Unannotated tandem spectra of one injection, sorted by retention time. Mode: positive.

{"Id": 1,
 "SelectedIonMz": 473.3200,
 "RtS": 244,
 "msms": {"105.033": 43,"117.091": 21,"145.100": 3,"162.022": 5,"163.076": 100,"179.048": 6,"239.127": 60,"259.207": 4,"261.111": 9,"277.216": 15,"278.219": 7,"295.226": 21,"296.226": 5,"456.239": 5}}

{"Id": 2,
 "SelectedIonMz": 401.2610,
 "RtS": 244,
 "msms": {"105.036": 26,"125.094": 33,"157.090": 37,"189.113": 30,"207.143": 28,"213.110": 29,"227.123": 48,"228.131": 28,"245.135": 100,"282.064": 27,"369.226": 56,"383.204": 54,"387.238": 100,"399.190": 39}}

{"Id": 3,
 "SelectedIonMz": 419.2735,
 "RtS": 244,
 "msms": {"125.096": 14,"157.087": 12,"213.112": 38,"217.145": 13,"227.128": 63,"228.132": 12,"231.124": 35,"245.137": 28,"383.204": 27,"384.211": 10,"387.240": 23,"401.216": 100,"402.220": 26,"403.226": 12}}

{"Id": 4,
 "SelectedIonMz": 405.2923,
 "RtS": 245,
 "msms": {"97.105": 11,"125.097": 16,"171.102": 13,"189.113": 21,"217.142": 56,"218.146": 19,"227.127": 26,"228.129": 14,"245.138": 70,"347.179": 11,"369.227": 36,"371.202": 11,"387.237": 100,"388.242": 21}}

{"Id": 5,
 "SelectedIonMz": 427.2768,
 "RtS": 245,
 "msms": {"159.111": 42,"211.090": 62,"237.867": 54,"249.093": 51,"283.154": 43,"310.116": 100,"360.707": 43,"377.266": 43,"393.218": 54,"395.279": 63,"397.170": 43,"411.230": 48,"416.226": 42,"425.220": 48}}

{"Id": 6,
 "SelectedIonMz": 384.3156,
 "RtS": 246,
 "msms": {"115.057": 25,"155.108": 17,"203.140": 16,"205.161": 21,"223.169": 100,"293.204": 20,"325.194": 25,"326.201": 21,"331.191": 21,"347.219": 17,"349.198": 22,"351.215": 26,"365.223": 20,"369.198": 19}}

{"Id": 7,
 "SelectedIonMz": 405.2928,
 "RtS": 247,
 "msms": {"107.084": 4,"125.095": 4,"171.102": 13,"189.113": 7,"217.143": 19,"227.127": 16,"228.129": 5,"245.139": 35,"246.143": 4,"369.227": 24,"370.231": 7,"387.238": 100,"388.241": 21,"389.242": 4}}

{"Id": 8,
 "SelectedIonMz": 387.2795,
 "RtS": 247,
 "msms": {"107.084": 28,"125.096": 29,"135.076": 28,"143.104": 29,"169.086": 29,"171.099": 100,"189.112": 80,"227.126": 88,"231.105": 27,"245.143": 26,"351.262": 34,"384.271": 38,"385.237": 24,"385.271": 37}}

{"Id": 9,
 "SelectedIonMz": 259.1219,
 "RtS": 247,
 "msms": {"106.037": 15,"106.087": 39,"127.076": 16,"155.141": 16,"161.091": 14,"163.074": 25,"164.078": 36,"191.139": 15,"199.087": 18,"199.169": 100,"200.168": 23,"203.122": 16,"229.072": 15,"231.099": 15}}

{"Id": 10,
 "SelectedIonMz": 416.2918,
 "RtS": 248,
 "msms": {"139.075": 7,"151.111": 8,"161.132": 9,"163.113": 10,"191.068": 7,"241.195": 7,"259.204": 11,"260.208": 8,"277.215": 92,"278.220": 18,"295.226": 100,"296.229": 21,"370.241": 8,"398.234": 8}}

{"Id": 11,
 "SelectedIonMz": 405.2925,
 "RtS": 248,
 "msms": {"109.103": 7,"125.095": 7,"143.104": 9,"217.143": 19,"227.127": 33,"229.143": 11,"245.138": 33,"246.143": 7,"293.213": 10,"313.193": 7,"369.228": 17,"387.239": 100,"388.241": 26,"389.250": 8}}

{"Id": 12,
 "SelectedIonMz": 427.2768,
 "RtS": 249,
 "msms": {"98.972": 22,"139.073": 24,"189.097": 26,"220.104": 23,"227.126": 27,"242.169": 23,"292.901": 23,"323.217": 33,"357.244": 23,"377.276": 30,"393.222": 24,"409.213": 23,"413.214": 25,"425.245": 100}}

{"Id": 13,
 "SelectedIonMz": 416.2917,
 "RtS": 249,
 "msms": {"105.069": 17,"122.027": 17,"133.100": 16,"157.087": 21,"161.132": 16,"175.114": 18,"179.143": 32,"197.150": 15,"227.121": 22,"259.204": 26,"277.215": 100,"278.215": 20,"295.225": 73,"370.246": 21}}

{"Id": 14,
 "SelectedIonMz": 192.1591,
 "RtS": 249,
 "msms": {"91.056": 18,"92.060": 9,"112.989": 8,"119.049": 100,"120.053": 8,"122.066": 8,"125.034": 9,"131.058": 8,"133.096": 9,"135.115": 8,"146.022": 9,"149.051": 10,"160.998": 10,"161.053": 9}}

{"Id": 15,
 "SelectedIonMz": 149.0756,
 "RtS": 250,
 "msms": {"105.034": 100,"106.043": 17,"106.069": 21,"107.034": 24,"115.016": 24,"115.037": 30}}

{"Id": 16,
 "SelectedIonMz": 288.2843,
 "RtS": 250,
 "msms": {"107.075": 8,"109.098": 7,"165.127": 7,"169.157": 8,"222.220": 15,"234.217": 8,"250.216": 7,"252.232": 100,"253.173": 8,"253.237": 19,"270.204": 7,"270.243": 18,"271.247": 8,"288.280": 7}}

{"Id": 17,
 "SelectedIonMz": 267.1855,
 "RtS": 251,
 "msms": {"125.098": 42,"130.065": 42,"136.048": 48,"143.111": 42,"149.062": 48,"166.056": 46,"167.073": 84,"168.146": 42,"184.162": 46,"197.011": 50,"215.019": 54,"248.137": 46,"249.206": 50,"265.151": 100}}

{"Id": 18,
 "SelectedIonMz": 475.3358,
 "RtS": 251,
 "msms": {"116.016": 6,"162.020": 6,"167.142": 5,"175.112": 5,"179.047": 5,"261.221": 7,"279.231": 69,"280.235": 15,"297.243": 100,"298.246": 22,"299.247": 4,"372.257": 5,"382.245": 5,"458.257": 14}}

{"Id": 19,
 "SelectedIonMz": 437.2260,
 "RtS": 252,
 "msms": {"95.048": 14,"143.101": 15,"184.070": 14,"211.098": 19,"235.133": 17,"290.179": 15,"317.137": 27,"377.160": 100,"378.160": 20,"380.179": 14,"421.254": 12,"435.159": 15,"435.234": 34,"435.270": 79}}

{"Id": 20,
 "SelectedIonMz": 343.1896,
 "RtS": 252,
 "msms": {"105.033": 48,"109.069": 10,"123.078": 7,"130.048": 10,"141.096": 8,"146.068": 7,"155.101": 7,"163.075": 100,"164.078": 22,"194.103": 7,"238.078": 7,"243.095": 7,"296.136": 8,"301.097": 9}}

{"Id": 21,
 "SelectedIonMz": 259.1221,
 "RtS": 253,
 "msms": {"99.045": 36,"105.031": 43,"106.040": 35,"123.082": 36,"139.110": 38,"163.076": 63,"164.080": 100,"165.086": 40,"166.080": 36,"167.062": 38,"175.108": 33,"177.047": 35,"191.058": 35,"249.127": 33}}

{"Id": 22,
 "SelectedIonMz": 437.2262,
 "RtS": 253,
 "msms": {"138.029": 12,"142.075": 14,"176.114": 12,"177.060": 14,"216.026": 12,"235.132": 16,"295.161": 15,"317.134": 21,"377.156": 100,"378.158": 23,"379.162": 12,"416.282": 12,"435.235": 42,"435.272": 26}}

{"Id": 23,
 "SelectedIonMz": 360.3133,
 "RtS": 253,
 "msms": {"105.034": 70,"125.096": 8,"141.089": 8,"145.050": 11,"160.990": 8,"163.074": 100,"164.078": 21,"181.158": 15,"192.971": 10,"249.146": 12,"283.191": 17,"303.118": 8,"307.192": 13,"352.152": 8}}

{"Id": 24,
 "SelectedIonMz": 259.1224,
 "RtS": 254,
 "msms": {"95.085": 51,"106.036": 49,"133.103": 49,"137.054": 51,"137.098": 65,"163.080": 100,"164.080": 78,"179.039": 53,"179.082": 57,"193.104": 49,"229.114": 51,"239.154": 53,"245.072": 73,"245.101": 53}}

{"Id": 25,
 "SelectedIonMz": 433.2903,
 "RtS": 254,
 "msms": {"107.085": 4,"171.101": 9,"189.110": 12,"227.128": 62,"228.132": 6,"245.138": 100,"246.142": 14,"247.143": 4,"397.221": 23,"398.223": 8,"415.232": 54,"416.233": 16,"417.239": 4,"431.238": 4}}

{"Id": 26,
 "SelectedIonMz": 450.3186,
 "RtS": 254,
 "msms": {"107.085": 6,"125.093": 10,"189.111": 7,"227.128": 51,"228.134": 8,"245.138": 100,"246.142": 10,"273.045": 4,"284.225": 4,"375.206": 4,"377.242": 4,"397.220": 16,"415.232": 57,"416.237": 15}}

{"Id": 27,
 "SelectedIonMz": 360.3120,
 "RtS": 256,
 "msms": {"105.035": 33,"143.004": 8,"146.051": 12,"157.089": 9,"163.075": 100,"164.080": 19,"166.129": 13,"187.100": 9,"220.087": 8,"243.136": 8,"246.211": 9,"283.188": 12,"328.186": 13,"358.246": 9}}

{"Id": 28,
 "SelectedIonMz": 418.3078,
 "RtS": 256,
 "msms": {"95.087": 8,"147.117": 8,"245.144": 8,"261.220": 10,"279.231": 90,"280.237": 16,"297.242": 100,"298.245": 23,"299.245": 12,"372.257": 12,"381.222": 10,"399.236": 7,"400.252": 10,"401.230": 8}}

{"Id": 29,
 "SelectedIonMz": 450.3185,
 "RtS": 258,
 "msms": {"107.087": 4,"125.096": 9,"139.047": 5,"171.104": 5,"227.127": 67,"228.129": 7,"245.138": 51,"246.144": 8,"263.079": 3,"295.199": 3,"397.221": 26,"398.224": 13,"415.233": 100,"416.236": 18}}

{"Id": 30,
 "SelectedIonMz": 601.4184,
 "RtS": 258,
 "msms": {"105.036": 11,"142.077": 13,"225.120": 11,"251.149": 11,"261.111": 33,"268.195": 11,"283.165": 23,"306.172": 12,"337.106": 18,"365.137": 100,"366.141": 23,"403.212": 12,"478.314": 12,"599.329": 14}}

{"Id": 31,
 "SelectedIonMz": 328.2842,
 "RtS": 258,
 "msms": {"144.101": 2,"149.059": 3,"167.142": 23,"168.146": 3,"185.152": 17,"186.155": 3,"269.174": 100,"270.177": 16,"271.180": 2}}

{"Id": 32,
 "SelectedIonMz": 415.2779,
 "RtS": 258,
 "msms": {"125.096": 31,"157.051": 26,"171.101": 41,"207.137": 25,"227.129": 78,"279.229": 26,"361.231": 29,"379.254": 40,"380.246": 29,"381.267": 24,"397.223": 53,"398.219": 25,"412.307": 100,"413.309": 77}}

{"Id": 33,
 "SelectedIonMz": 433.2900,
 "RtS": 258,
 "msms": {"97.102": 6,"125.096": 7,"177.089": 10,"189.113": 6,"227.128": 59,"228.132": 10,"231.122": 5,"245.137": 39,"247.132": 6,"397.219": 19,"398.222": 11,"415.232": 100,"416.235": 19,"417.249": 7}}

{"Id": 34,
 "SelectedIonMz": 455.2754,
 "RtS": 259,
 "msms": {"100.998": 71,"149.056": 83,"153.056": 74,"157.046": 91,"163.070": 100,"208.042": 74,"230.160": 74,"262.094": 80,"269.186": 80,"310.172": 74,"391.709": 77,"441.303": 77,"452.275": 77,"453.272": 94}}

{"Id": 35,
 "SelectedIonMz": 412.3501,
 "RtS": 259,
 "msms": {"95.091": 60,"115.087": 64,"141.113": 71,"157.051": 98,"171.102": 67,"205.119": 62,"227.132": 74,"251.118": 62,"256.824": 64,"258.154": 100,"344.679": 76,"392.238": 64,"393.351": 62,"410.296": 76}}

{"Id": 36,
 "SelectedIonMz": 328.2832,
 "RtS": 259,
 "msms": {"121.110": 8,"149.058": 9,"155.106": 7,"167.141": 30,"168.147": 9,"183.065": 10,"185.155": 15,"261.106": 6,"269.175": 100,"270.177": 11,"273.179": 7,"285.282": 7,"291.194": 10,"293.210": 8}}

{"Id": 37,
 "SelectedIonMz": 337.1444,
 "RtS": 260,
 "msms": {"149.056": 30,"149.136": 32,"198.118": 31,"215.865": 30,"219.132": 31,"239.177": 36,"247.132": 30,"257.159": 37,"264.069": 30,"268.993": 35,"273.137": 31,"318.760": 31,"335.183": 100,"335.216": 59}}

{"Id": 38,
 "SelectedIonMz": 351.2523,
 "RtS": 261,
 "msms": {"109.100": 69,"110.068": 69,"123.045": 66,"185.086": 69,"187.115": 91,"195.032": 69,"245.071": 71,"266.984": 91,"293.235": 71,"306.169": 69,"320.730": 80,"333.234": 86,"348.703": 80,"349.198": 100}}

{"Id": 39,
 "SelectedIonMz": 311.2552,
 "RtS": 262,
 "msms": {"123.077": 20,"139.111": 21,"149.063": 35,"151.110": 21,"155.107": 52,"173.118": 26,"177.126": 25,"209.122": 20,"247.084": 21,"265.093": 21,"275.201": 52,"277.210": 30,"292.196": 19,"293.208": 100}}

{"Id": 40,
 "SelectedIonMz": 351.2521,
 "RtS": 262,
 "msms": {"105.068": 41,"107.054": 38,"108.091": 36,"147.072": 41,"147.113": 42,"167.034": 39,"207.103": 41,"233.116": 55,"240.110": 38,"244.104": 39,"261.163": 41,"287.112": 39,"307.231": 38,"349.195": 100}}

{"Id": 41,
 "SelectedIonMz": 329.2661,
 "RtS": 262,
 "msms": {"105.033": 45,"107.083": 16,"125.097": 15,"139.111": 37,"149.059": 100,"151.114": 17,"155.106": 22,"157.123": 34,"177.124": 15,"178.133": 16,"257.195": 16,"293.213": 62,"294.216": 24,"311.220": 22}}

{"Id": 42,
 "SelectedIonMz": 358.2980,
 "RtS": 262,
 "msms": {"99.043": 5,"105.033": 49,"127.114": 6,"135.048": 5,"145.108": 6,"151.077": 6,"151.119": 5,"162.122": 5,"163.076": 100,"164.076": 8,"176.112": 6,"189.067": 6,"203.139": 5,"227.126": 5}}

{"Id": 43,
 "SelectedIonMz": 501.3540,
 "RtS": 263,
 "msms": {"131.083": 12,"167.104": 15,"179.049": 12,"261.110": 70,"262.116": 16,"269.227": 16,"287.238": 28,"305.248": 100,"306.254": 36,"323.258": 79,"324.259": 23,"466.260": 16,"483.350": 19,"484.282": 16}}

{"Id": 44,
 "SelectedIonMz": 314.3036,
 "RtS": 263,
 "msms": {"105.032": 25,"111.079": 5,"130.048": 7,"138.099": 5,"147.077": 5,"149.059": 100,"150.062": 11,"163.111": 5,"210.103": 5,"248.237": 5,"267.077": 5,"278.247": 18,"279.255": 8,"299.164": 8}}

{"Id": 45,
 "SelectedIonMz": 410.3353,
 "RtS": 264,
 "msms": {"91.056": 46,"93.073": 39,"117.070": 43,"135.078": 42,"151.113": 48,"161.092": 32,"223.135": 35,"225.105": 38,"240.156": 35,"249.185": 100,"250.187": 60,"351.219": 49,"407.258": 38,"408.259": 78}}

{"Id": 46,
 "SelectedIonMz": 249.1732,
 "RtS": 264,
 "msms": {"105.067": 31,"124.086": 33,"125.098": 34,"135.080": 59,"166.070": 31,"167.130": 39,"181.070": 39,"189.133": 31,"200.115": 40,"220.163": 34,"223.932": 37,"227.984": 51,"231.134": 36,"247.132": 100}}

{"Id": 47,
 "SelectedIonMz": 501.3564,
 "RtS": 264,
 "msms": {"117.070": 8,"135.115": 6,"156.994": 7,"201.126": 10,"233.179": 7,"261.109": 100,"262.114": 15,"263.105": 8,"281.143": 6,"305.243": 10,"323.247": 6,"447.279": 7,"467.262": 8,"499.219": 8}}

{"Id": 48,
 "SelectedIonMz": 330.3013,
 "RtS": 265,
 "msms": {"105.034": 33,"149.058": 100,"150.060": 9,"157.120": 12,"171.101": 9,"195.137": 13,"211.132": 39,"271.191": 14,"275.198": 10,"277.212": 14,"293.211": 30,"294.217": 21,"311.221": 15,"328.154": 8}}

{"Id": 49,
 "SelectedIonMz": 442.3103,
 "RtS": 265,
 "msms": {"133.102": 24,"171.114": 22,"201.128": 31,"201.160": 21,"207.139": 28,"233.079": 22,"285.221": 45,"303.232": 100,"305.247": 22,"321.174": 24,"321.240": 59,"396.257": 32,"424.247": 22,"440.238": 24}}

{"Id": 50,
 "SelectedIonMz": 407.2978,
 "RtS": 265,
 "msms": {"121.041": 43,"167.145": 33,"217.143": 56,"229.138": 33,"240.157": 41,"289.046": 39,"369.229": 67,"371.245": 55,"372.241": 35,"373.226": 40,"387.238": 59,"404.347": 36,"405.216": 100,"405.265": 36}}

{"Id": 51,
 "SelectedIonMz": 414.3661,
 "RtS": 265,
 "msms": {"91.052": 59,"183.106": 61,"184.157": 68,"186.064": 59,"227.122": 57,"229.145": 59,"261.113": 77,"303.160": 57,"337.241": 66,"341.204": 84,"363.254": 61,"411.237": 100,"411.287": 64,"412.236": 84}}

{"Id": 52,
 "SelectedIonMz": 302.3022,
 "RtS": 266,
 "msms": {"95.087": 2,"183.174": 6,"200.200": 3,"234.220": 3,"236.237": 18,"237.240": 4,"248.233": 3,"249.221": 6,"264.234": 3,"266.247": 100,"267.251": 25,"268.252": 2,"284.257": 11,"285.258": 3}}

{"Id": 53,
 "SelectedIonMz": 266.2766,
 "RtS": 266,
 "msms": {"112.078": 37,"123.120": 32,"127.075": 32,"133.102": 33,"195.171": 44,"201.104": 36,"202.114": 36,"221.070": 36,"236.236": 100,"238.115": 37,"247.133": 37,"248.237": 60,"251.205": 47,"264.232": 49}}

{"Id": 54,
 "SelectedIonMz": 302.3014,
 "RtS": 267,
 "msms": {"106.067": 6,"109.097": 4,"200.196": 4,"236.237": 16,"237.240": 4,"241.085": 4,"248.237": 6,"250.229": 7,"261.103": 5,"264.229": 4,"265.237": 5,"266.246": 100,"267.251": 23,"284.256": 9}}

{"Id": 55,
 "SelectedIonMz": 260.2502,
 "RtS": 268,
 "msms": {"106.086": 100,"107.083": 23,"119.090": 22,"149.131": 23,"163.091": 25,"199.169": 23,"201.990": 27,"203.136": 23,"214.073": 24,"237.082": 25,"242.120": 37,"243.108": 27,"243.145": 25,"258.097": 44}}

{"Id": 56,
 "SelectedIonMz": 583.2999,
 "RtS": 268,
 "msms": {"112.989": 38,"157.101": 39,"267.155": 49,"269.142": 49,"303.146": 40,"337.111": 43,"349.202": 47,"365.142": 54,"450.869": 44,"523.226": 53,"580.354": 61,"581.325": 61,"581.369": 93,"583.297": 100}}

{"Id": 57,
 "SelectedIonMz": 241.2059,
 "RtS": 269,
 "msms": {"93.072": 7,"104.983": 7,"105.034": 43,"106.034": 10,"123.045": 9,"128.082": 7,"141.085": 8,"147.115": 7,"150.013": 8,"163.075": 100,"164.078": 16,"171.119": 7,"175.148": 7,"196.091": 9}}

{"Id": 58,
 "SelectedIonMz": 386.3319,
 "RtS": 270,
 "msms": {"95.087": 69,"125.062": 64,"144.102": 60,"145.099": 100,"154.090": 60,"161.126": 83,"184.178": 62,"201.183": 67,"221.156": 60,"237.232": 67,"275.201": 74,"292.194": 62,"369.257": 67,"384.265": 81}}

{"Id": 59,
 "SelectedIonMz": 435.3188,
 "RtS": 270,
 "msms": {"105.070": 32,"107.085": 20,"123.074": 21,"153.051": 19,"227.129": 30,"245.140": 25,"263.123": 19,"265.136": 33,"275.165": 29,"290.779": 21,"317.108": 20,"336.165": 19,"399.239": 32,"433.256": 100}}

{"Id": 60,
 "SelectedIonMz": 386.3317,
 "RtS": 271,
 "msms": {"93.075": 65,"144.116": 60,"153.088": 60,"166.008": 60,"183.074": 62,"187.036": 60,"189.042": 62,"189.070": 65,"189.161": 68,"233.074": 100,"257.130": 62,"265.823": 70,"281.240": 65,"351.221": 70}}

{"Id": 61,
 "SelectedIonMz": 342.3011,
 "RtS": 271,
 "msms": {"105.034": 38,"150.823": 6,"163.075": 100,"165.980": 6,"181.156": 19,"184.095": 6,"199.168": 8,"200.183": 6,"229.033": 6,"283.192": 52,"284.189": 15,"291.191": 9,"308.263": 9,"325.218": 6}}

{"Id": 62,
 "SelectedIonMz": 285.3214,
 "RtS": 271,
 "msms": {"196.080": 2,"227.189": 2,"239.245": 2,"240.232": 100,"241.234": 12}}

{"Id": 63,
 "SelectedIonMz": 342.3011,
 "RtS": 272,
 "msms": {"105.035": 56,"149.131": 7,"163.074": 100,"163.146": 17,"164.082": 21,"181.048": 9,"230.117": 7,"240.233": 13,"283.189": 34,"284.184": 9,"300.232": 8,"305.213": 9,"319.142": 9,"340.254": 10}}

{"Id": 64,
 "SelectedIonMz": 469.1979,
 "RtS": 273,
 "msms": {"95.088": 27,"129.094": 27,"233.085": 34,"261.108": 100,"262.112": 55,"267.150": 35,"285.090": 31,"311.173": 30,"414.120": 30,"433.256": 33,"435.277": 40,"463.896": 32,"466.246": 42,"467.267": 69}}

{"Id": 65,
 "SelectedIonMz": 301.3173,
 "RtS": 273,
 "msms": {"99.002": 3,"113.060": 10,"123.080": 4,"151.045": 4,"171.098": 4,"192.083": 3,"225.175": 3,"229.108": 4,"240.232": 100,"241.235": 27,"242.237": 3,"256.244": 3,"285.235": 3,"291.168": 5}}

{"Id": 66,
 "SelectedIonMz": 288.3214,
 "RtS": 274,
 "msms": {"106.086": 32,"182.161": 9,"200.087": 9,"240.231": 11,"241.239": 11,"245.172": 27,"265.113": 10,"268.282": 9,"271.154": 9,"271.190": 100,"272.156": 11,"272.195": 21,"275.234": 11,"286.292": 19}}

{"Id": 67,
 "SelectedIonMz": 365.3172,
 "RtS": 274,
 "msms": {"103.054": 45,"106.040": 59,"122.105": 52,"126.049": 55,"128.117": 45,"189.116": 45,"231.174": 48,"243.099": 48,"254.205": 48,"262.213": 77,"307.274": 63,"313.212": 48,"363.209": 100,"363.260": 93}}

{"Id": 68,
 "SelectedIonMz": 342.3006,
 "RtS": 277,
 "msms": {"105.032": 58,"105.069": 5,"119.083": 6,"144.100": 6,"163.075": 74,"164.079": 23,"199.166": 12,"240.232": 100,"241.233": 19,"248.133": 6,"283.188": 56,"284.191": 11,"285.208": 8,"307.183": 6}}

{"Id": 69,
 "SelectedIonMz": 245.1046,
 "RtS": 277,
 "msms": {"99.080": 65,"105.029": 100,"121.027": 57,"127.069": 57,"128.057": 55,"141.080": 57,"163.078": 65,"164.077": 60,"171.064": 55,"183.071": 57,"190.107": 65,"206.105": 63,"209.155": 93,"236.161": 57}}

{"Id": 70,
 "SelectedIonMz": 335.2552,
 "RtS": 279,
 "msms": {"95.093": 28,"98.978": 31,"105.034": 54,"147.113": 30,"149.060": 100,"150.064": 91,"151.061": 30,"152.117": 30,"168.079": 31,"249.153": 37,"301.221": 54,"316.289": 54,"317.211": 37,"333.201": 30}}

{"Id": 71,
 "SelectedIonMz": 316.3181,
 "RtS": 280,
 "msms": {"105.033": 25,"111.078": 3,"111.112": 3,"119.086": 5,"149.059": 100,"150.061": 13,"197.191": 3,"250.255": 4,"252.121": 3,"273.155": 3,"278.249": 4,"279.160": 3,"280.265": 21,"281.273": 5}}

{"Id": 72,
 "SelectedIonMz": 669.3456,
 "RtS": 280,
 "msms": {"95.050": 63,"125.098": 63,"149.087": 65,"154.078": 63,"185.126": 63,"219.116": 75,"227.143": 75,"264.153": 67,"331.221": 70,"353.191": 83,"369.162": 65,"590.357": 78,"609.243": 100,"666.367": 70}}

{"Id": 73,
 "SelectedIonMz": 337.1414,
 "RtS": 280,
 "msms": {"99.047": 17,"130.043": 19,"137.105": 17,"158.105": 20,"167.104": 16,"183.117": 15,"218.050": 20,"219.106": 27,"223.135": 16,"225.162": 15,"231.135": 17,"263.075": 18,"301.188": 16,"335.219": 100}}

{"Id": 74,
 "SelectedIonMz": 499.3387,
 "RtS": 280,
 "msms": {"107.083": 9,"119.086": 8,"128.066": 8,"209.122": 7,"233.071": 8,"261.110": 100,"262.106": 12,"277.157": 8,"279.193": 9,"303.242": 9,"321.241": 8,"363.230": 8,"465.324": 12,"497.296": 9}}

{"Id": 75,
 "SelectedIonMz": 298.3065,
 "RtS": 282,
 "msms": {"104.058": 7,"112.076": 7,"139.111": 7,"181.166": 7,"230.096": 7,"246.102": 7,"250.249": 28,"265.179": 10,"267.212": 7,"269.267": 8,"280.263": 100,"281.265": 31,"282.266": 7,"283.241": 9}}

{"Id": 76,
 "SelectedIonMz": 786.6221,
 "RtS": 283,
 "msms": {"97.106": 11,"106.088": 12,"114.078": 10,"133.101": 13,"250.265": 10,"280.263": 16,"287.176": 10,"288.254": 11,"288.286": 32,"316.284": 100,"317.288": 29,"335.209": 11,"387.232": 10,"784.420": 11}}

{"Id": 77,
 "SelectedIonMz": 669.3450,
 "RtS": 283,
 "msms": {"105.070": 41,"128.061": 67,"227.145": 45,"275.016": 44,"288.296": 42,"316.281": 100,"353.071": 42,"360.224": 41,"429.185": 41,"431.200": 50,"452.855": 42,"462.865": 44,"609.255": 44,"667.368": 55}}

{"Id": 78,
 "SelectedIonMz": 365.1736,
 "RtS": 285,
 "msms": {"103.048": 30,"109.061": 36,"111.078": 32,"123.118": 33,"135.115": 32,"182.074": 34,"207.099": 36,"237.159": 36,"243.099": 100,"256.146": 34,"267.115": 34,"341.089": 34,"348.197": 32,"357.159": 33}}

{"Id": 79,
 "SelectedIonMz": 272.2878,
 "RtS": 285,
 "msms": {"100.075": 8,"121.097": 3,"123.118": 2,"133.103": 2,"147.086": 2,"174.146": 2,"184.180": 2,"224.236": 15,"235.109": 2,"236.238": 13,"237.185": 4,"254.247": 100,"255.251": 19,"270.135": 2}}

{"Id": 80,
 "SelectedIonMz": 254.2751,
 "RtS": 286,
 "msms": {"105.033": 46,"121.103": 19,"131.067": 21,"162.135": 19,"163.076": 100,"165.123": 17,"178.059": 18,"189.092": 21,"200.205": 23,"223.078": 19,"224.238": 67,"225.108": 18,"235.131": 31,"236.240": 42}}

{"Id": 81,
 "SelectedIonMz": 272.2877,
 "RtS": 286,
 "msms": {"100.076": 7,"121.103": 5,"125.095": 4,"203.178": 4,"221.194": 5,"224.235": 18,"233.070": 4,"236.236": 10,"237.179": 5,"237.230": 5,"239.177": 4,"254.247": 100,"255.251": 20,"256.255": 5}}

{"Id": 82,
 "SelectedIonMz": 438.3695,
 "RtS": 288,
 "msms": {"133.101": 79,"215.148": 59,"227.123": 79,"239.160": 66,"241.108": 48,"273.110": 48,"277.220": 100,"279.199": 48,"283.043": 48,"379.245": 88,"399.070": 57,"418.287": 50,"435.271": 68,"436.290": 59}}

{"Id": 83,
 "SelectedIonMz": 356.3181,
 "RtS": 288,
 "msms": {"113.059": 12,"163.076": 25,"171.099": 11,"195.174": 15,"208.111": 11,"259.136": 12,"297.206": 44,"298.206": 22,"314.180": 17,"326.168": 25,"327.166": 22,"328.171": 12,"342.196": 100,"343.199": 42}}

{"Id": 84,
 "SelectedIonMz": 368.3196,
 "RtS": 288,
 "msms": {"93.075": 24,"97.061": 26,"105.030": 30,"144.098": 23,"163.019": 24,"185.118": 31,"189.168": 27,"193.126": 23,"199.067": 24,"207.172": 36,"234.152": 32,"275.739": 27,"366.139": 100,"366.244": 31}}

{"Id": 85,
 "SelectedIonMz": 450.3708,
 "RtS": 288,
 "msms": {"107.086": 15,"146.068": 15,"161.129": 17,"201.171": 10,"213.165": 11,"229.084": 11,"321.257": 10,"329.148": 11,"339.269": 25,"374.675": 11,"394.077": 11,"414.300": 100,"415.304": 54,"432.310": 27}}

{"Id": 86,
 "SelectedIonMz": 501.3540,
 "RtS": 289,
 "msms": {"107.084": 24,"162.018": 28,"199.135": 21,"261.109": 100,"262.116": 31,"287.237": 22,"305.249": 71,"306.251": 21,"323.254": 21,"337.108": 25,"398.275": 25,"445.299": 28,"483.290": 69,"484.288": 44}}

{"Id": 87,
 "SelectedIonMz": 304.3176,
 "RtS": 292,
 "msms": {"105.070": 9,"115.108": 12,"133.002": 9,"250.244": 15,"256.264": 35,"267.194": 23,"268.262": 100,"269.270": 18,"274.179": 12,"283.026": 10,"284.185": 10,"286.272": 88,"287.276": 21,"295.158": 10}}

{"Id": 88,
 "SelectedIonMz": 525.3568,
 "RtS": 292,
 "msms": {"91.052": 25,"116.014": 40,"131.085": 49,"145.065": 26,"147.115": 29,"191.139": 26,"311.237": 39,"329.244": 64,"337.103": 25,"379.217": 26,"490.267": 26,"507.283": 100,"508.277": 57,"509.287": 27}}

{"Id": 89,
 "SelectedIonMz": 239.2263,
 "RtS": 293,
 "msms": {"105.033": 60,"107.085": 7,"116.993": 9,"121.100": 9,"135.078": 8,"135.111": 6,"137.138": 14,"163.074": 100,"164.078": 10,"195.099": 7,"202.117": 8,"210.138": 7,"226.100": 7,"237.192": 6}}

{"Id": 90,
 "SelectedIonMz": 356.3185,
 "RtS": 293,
 "msms": {"144.102": 4,"163.076": 4,"195.175": 22,"213.185": 15,"214.187": 3,"297.206": 100,"298.209": 16,"299.212": 3}}

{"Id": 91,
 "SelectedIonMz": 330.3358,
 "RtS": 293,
 "msms": {"95.089": 10,"98.980": 10,"105.033": 19,"111.080": 10,"149.059": 100,"150.062": 13,"184.157": 6,"264.275": 10,"281.977": 8,"294.224": 6,"294.275": 32,"295.281": 14,"297.208": 6,"311.220": 11}}

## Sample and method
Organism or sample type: Homo sapiens
Instrument: maXis
Material: skin swab
Data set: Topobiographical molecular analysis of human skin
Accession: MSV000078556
